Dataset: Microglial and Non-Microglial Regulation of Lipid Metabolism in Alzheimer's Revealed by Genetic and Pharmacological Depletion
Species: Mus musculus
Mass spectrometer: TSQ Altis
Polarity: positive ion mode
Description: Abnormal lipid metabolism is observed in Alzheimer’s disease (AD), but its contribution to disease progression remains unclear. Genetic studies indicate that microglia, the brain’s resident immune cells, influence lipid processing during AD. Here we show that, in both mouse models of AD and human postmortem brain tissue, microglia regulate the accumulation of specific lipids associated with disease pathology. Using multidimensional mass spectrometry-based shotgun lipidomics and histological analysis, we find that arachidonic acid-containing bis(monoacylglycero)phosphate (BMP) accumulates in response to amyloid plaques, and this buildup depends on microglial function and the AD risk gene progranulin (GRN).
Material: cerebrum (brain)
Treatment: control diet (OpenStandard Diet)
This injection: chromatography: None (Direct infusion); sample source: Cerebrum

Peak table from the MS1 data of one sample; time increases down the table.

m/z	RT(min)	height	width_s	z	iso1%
631.5	5.80	6.3e5	47	1	46
824.2	5.80	5.4e5	10	-	-
917.6	5.80	3.4e5	19	-	-
866.0	5.80	2.9e5	23	-	-
750.8	5.81	4.5e5	3	-	-
880.6	5.81	3.4e5	32	-	-
827.1	5.82	4.0e5	12	-	-
915.7	5.85	3.6e5	18	-	-
970.4	5.85	3.4e5	23	-	-
891.8	5.86	3.7e5	29	-	-
975.7	5.86	3.2e5	6	-	-
910.4	5.86	3.0e5	31	-	-
965.6	5.86	3.0e5	20	-	-
926.3	5.86	2.9e5	16	-	-
749.0	5.88	5.9e5	6	-	-
881.7	5.88	3.4e5	50	-	-
645.6	5.88	3.2e5	19	-	-
913.0	5.88	3.0e5	13	-	-
875.3	5.88	2.9e5	8	1	88
931.5	5.88	2.9e5	21	-	-
958.7	5.89	2.9e5	25	-	-
869.3	5.91	3.9e5	7	-	-
830.0	5.91	3.5e5	10	-	-
876.9	5.91	3.4e5	13	1	77
978.8	5.91	3.2e5	30	-	-
674.7	5.92	7.1e5	6	-	-
955.5	5.92	3.5e5	25	-	-
746.9	5.93	6.6e5	8	-	-
906.6	5.93	3.4e5	14	-	-
601.7	5.93	2.9e5	19	-	-
729.3	5.95	3.1e5	11	-	-
730.9	5.96	3.7e5	11	-	-
879.2	5.96	3.2e5	18	-	-
974.5	5.96	3.1e5	30	-	-
882.2	5.96	3.0e5	22	-	-
945.6	5.99	4.8e5	10	-	-
705.4	5.99	3.5e5	43	-	-
651.2	5.99	3.4e5	23	-	-
875.5	5.99	3.3e5	38	-	-
621.4	6.00	3.4e5	30	-	-
